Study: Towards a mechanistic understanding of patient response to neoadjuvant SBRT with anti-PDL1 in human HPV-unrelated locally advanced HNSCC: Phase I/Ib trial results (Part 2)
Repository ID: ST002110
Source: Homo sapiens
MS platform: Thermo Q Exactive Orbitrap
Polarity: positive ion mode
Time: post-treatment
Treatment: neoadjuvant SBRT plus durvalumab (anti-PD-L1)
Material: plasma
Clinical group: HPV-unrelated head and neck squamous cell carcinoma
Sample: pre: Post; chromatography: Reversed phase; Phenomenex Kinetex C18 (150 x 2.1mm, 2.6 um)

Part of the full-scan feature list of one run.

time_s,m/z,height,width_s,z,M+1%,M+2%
199,646.278,2.9e3,15,-,-,-
199,601.284,2.9e3,8,-,-,-
199,148.987,2.9e3,25,-,-,-
199,165.925,2.8e3,10,-,-,-
199,212.201,2.2e3,6,-,-,-
199,104.024,2.0e3,9,-,-,-
199,341.266,1.9e3,4,-,-,-
199,178.159,1.9e3,6,-,-,-
199,125.084,1.9e3,5,-,-,-
199,604.311,9.5e3,10,-,-,-
199,554.462,5.0e3,3,-,-,-
199,675.543,4.4e3,12,-,-,-
199,224.011,2.9e3,13,-,-,-
199,772.584,2.6e3,25,-,-,-
199,225.138,2.6e3,9,-,-,-
199,835.664,2.6e3,11,-,-,-
199,809.649,1.9e3,9,-,-,-
199,759.572,1.6e3,4,-,-,-
199,468.389,1.4e3,6,-,-,-
200,110.020,2.1e4,24,-,-,-
200,132.003,1.8e4,18,-,-,-
200,138.906,1.8e4,10,-,-,-
200,148.993,7.0e3,13,-,-,-
200,103.095,3.5e3,9,-,-,-
200,837.618,2.0e3,4,-,-,-
200,185.989,2.0e3,4,-,-,-
200,80.948,1.9e5,13,-,-,-
200,82.945,6.4e4,13,-,-,-
200,121.974,5.3e4,13,-,-,-
200,158.964,9.4e3,12,-,-,-
200,84.057,9.0e3,7,-,-,-
200,429.372,7.3e3,5,1,35,-
200,179.933,6.8e3,10,-,-,-
200,148.935,5.3e3,13,-,-,-
200,190.902,4.3e3,10,-,-,-
200,219.873,2.8e3,15,-,-,-
200,187.126,2.6e3,10,-,-,-
200,785.585,2.5e3,11,-,-,-
200,184.112,2.2e3,14,-,-,-
200,610.308,1.7e3,5,-,-,-
